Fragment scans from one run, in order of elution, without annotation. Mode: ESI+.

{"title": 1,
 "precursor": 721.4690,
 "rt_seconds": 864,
 "ions": [[703.9907,100],[685.9870,74],[680.5037,54],[677.4034,85],[675.4583,46],[662.4352,46],[397.2745,43],[312.3281,46],[279.2331,89],[141.9155,72]]}

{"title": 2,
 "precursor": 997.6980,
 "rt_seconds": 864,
 "ions": [[935.1361,64],[864.1569,79],[826.5714,86],[793.5827,79],[780.8530,68],[700.4773,100],[607.7904,86]]}

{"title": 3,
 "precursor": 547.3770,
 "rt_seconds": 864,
 "ions": [[463.2033,7],[429.3665,4],[349.1618,6],[306.1418,8],[305.1411,100],[267.1346,4],[206.9982,4],[193.0177,4],[127.1508,4],[71.0898,5]]}

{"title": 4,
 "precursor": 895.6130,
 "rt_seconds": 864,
 "ions": [[895.6063,100],[819.5535,7],[811.5854,7],[774.5446,7],[666.4583,7],[467.1963,8],[386.7932,13],[237.1502,6],[156.9873,6],[113.1065,9]]}

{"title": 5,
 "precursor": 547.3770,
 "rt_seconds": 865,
 "ions": [[547.3834,23],[534.0129,3],[341.2718,4],[306.1505,10],[305.1422,100],[248.1682,3],[196.8692,4],[193.0211,7],[193.0136,12],[167.9830,3]]}

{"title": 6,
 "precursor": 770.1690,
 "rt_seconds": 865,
 "ions": [[770.1749,100],[713.1867,11],[611.3923,17],[556.3648,11],[429.3021,15],[409.1529,16],[295.1705,18],[270.2580,12],[269.2578,12],[173.1402,13]]}

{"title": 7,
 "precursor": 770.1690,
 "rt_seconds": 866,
 "ions": [[770.1624,100],[741.4907,42],[733.5704,30],[712.7297,44],[603.8973,40],[468.2352,27],[467.2885,36],[446.2739,33],[433.2351,27],[117.0960,27]]}

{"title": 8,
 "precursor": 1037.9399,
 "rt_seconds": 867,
 "ions": [[789.2159,3],[531.4705,21],[531.4473,20],[530.4548,100],[158.0988,7]]}

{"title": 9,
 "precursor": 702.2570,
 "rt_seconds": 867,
 "ions": [[572.4235,64],[572.0527,73],[558.5042,79],[503.3016,100],[472.6660,100],[447.8749,82],[438.2948,91],[394.2701,97],[365.2564,64],[345.7009,70]]}

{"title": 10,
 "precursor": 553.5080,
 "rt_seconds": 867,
 "ions": [[509.4855,7],[509.4683,17],[508.4730,24],[211.1569,15],[211.1496,6],[210.1587,33],[210.1501,100],[182.1530,7],[128.0738,7],[111.0500,5]]}

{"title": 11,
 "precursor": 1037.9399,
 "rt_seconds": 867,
 "ions": [[892.5944,4],[850.9009,10],[798.5309,8],[531.4667,14],[531.4504,5],[530.4581,100]]}

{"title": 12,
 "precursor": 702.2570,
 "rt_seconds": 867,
 "ions": [[662.9931,54],[575.4643,51],[504.4741,54],[457.7397,68],[452.3342,57],[425.2946,51],[390.2569,65],[365.2387,100],[328.2050,59],[299.1575,68]]}

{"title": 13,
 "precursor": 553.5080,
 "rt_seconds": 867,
 "ions": [[508.4785,22],[228.1634,4],[211.1591,8],[211.1499,5],[210.1492,100],[182.1554,5],[133.0810,3],[128.0770,14],[128.0690,14],[109.1044,3]]}

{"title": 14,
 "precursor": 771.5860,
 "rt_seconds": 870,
 "ions": [[771.5958,100],[743.5065,3],[683.1722,4],[675.0458,3],[641.4367,3],[536.2141,4],[504.5526,4],[425.3269,3],[409.2674,9],[402.1496,3]]}

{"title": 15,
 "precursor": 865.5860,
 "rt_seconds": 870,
 "ions": [[865.5850,100],[848.2900,10],[829.6184,9],[821.6582,8],[814.0190,9],[785.3546,10],[667.1200,18],[543.3665,9],[321.7180,10],[157.0677,11]]}

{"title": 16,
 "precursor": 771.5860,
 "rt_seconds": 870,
 "ions": [[771.5958,100],[757.8539,2],[744.8254,4],[733.5167,2],[605.5433,2],[599.5360,3],[545.3169,4],[492.1010,4],[432.2670,2],[117.0898,2]]}

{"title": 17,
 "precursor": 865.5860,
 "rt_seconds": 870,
 "ions": [[865.5823,100],[805.6509,12],[772.5162,12],[770.4822,12],[720.7236,13],[561.4433,11],[535.4728,15],[369.9052,12],[253.2009,12],[124.0905,23]]}

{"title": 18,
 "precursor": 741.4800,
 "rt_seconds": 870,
 "ions": [[741.4763,100],[712.8431,10],[592.6682,11],[564.4352,16],[559.2612,12],[448.2931,11],[440.9773,21],[438.2760,13],[424.3339,17],[152.1546,10]]}

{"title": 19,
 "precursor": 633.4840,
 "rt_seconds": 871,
 "ions": [[612.5604,48],[606.3419,36],[590.3226,35],[574.6552,38],[551.9538,30],[487.1041,57],[327.2489,100],[311.3377,48],[255.2430,78],[81.0682,29]]}

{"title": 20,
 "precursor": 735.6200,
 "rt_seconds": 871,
 "ions": [[735.6198,100],[690.5568,10],[635.3747,7],[482.3179,6],[481.3141,9],[456.7094,5],[255.1338,7],[215.1400,7],[174.0386,11],[113.1339,6]]}

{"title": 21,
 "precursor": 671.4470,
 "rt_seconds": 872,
 "ions": [[635.5051,49],[630.3542,85],[627.5189,45],[513.5197,100],[446.2897,42],[424.7637,45],[413.2876,42],[383.2240,56],[371.2260,44],[117.0911,69]]}

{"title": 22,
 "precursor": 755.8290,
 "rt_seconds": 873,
 "ions": [[755.8351,100],[750.7643,11],[739.6464,9],[739.0046,15],[728.4164,7],[672.9517,8],[594.1696,6],[552.0324,6],[471.9663,8],[311.9378,8]]}

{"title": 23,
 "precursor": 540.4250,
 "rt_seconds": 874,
 "ions": [[522.5217,71],[522.2300,61],[500.5271,49],[437.2062,44],[328.9932,42],[327.1989,73],[266.2866,100],[175.1014,42],[164.0304,41],[133.0937,85]]}

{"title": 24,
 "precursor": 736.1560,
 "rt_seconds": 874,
 "ions": [[736.1524,100],[709.4727,19],[695.5359,16],[671.8193,39],[660.9493,19],[599.2798,18],[578.9970,19],[295.2644,20],[239.8290,23],[107.0862,23]]}

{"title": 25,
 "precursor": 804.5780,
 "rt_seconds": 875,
 "ions": [[800.0589,30],[786.6550,30],[746.8041,100],[743.4918,48],[536.8696,57],[494.2319,30],[341.1781,30],[181.0954,51],[175.1361,33],[99.0813,32]]}

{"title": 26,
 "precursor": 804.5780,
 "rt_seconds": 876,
 "ions": [[769.9644,69],[736.4516,56],[722.4949,69],[720.5212,46],[634.6681,50],[593.3677,58],[563.7990,48],[185.1090,50],[181.1233,100],[69.0444,48]]}

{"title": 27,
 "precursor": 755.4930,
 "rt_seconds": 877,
 "ions": [[709.1249,100],[652.9131,76],[624.4932,62],[555.3888,71],[492.9922,79],[447.3039,71],[432.9964,59],[428.0906,59],[273.1951,59],[268.1696,97]]}

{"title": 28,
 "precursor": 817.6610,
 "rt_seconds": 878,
 "ions": [[817.6513,100],[802.7433,5],[783.5430,7],[771.5327,5],[733.5748,6],[549.5067,5],[519.3085,7],[496.9229,7],[381.1520,6],[249.0949,7]]}

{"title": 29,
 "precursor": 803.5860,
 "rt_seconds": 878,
 "ions": [[750.5153,39],[743.2999,27],[719.3076,22],[558.9107,61],[549.3093,24],[520.3161,40],[438.2910,22],[320.1278,22],[235.1712,22],[177.1191,100]]}

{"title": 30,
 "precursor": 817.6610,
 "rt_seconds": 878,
 "ions": [[817.6600,100],[729.0049,19],[628.9111,7],[620.5850,5],[599.9079,9],[454.8037,10],[450.1633,4],[138.0293,7],[115.0806,4],[115.0631,4]]}

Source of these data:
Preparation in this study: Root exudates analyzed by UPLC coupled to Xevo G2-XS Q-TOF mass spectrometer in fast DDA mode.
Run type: pooled QC
Dataset: CoverCrop RootExudates LCMS/MS DDA
Accession: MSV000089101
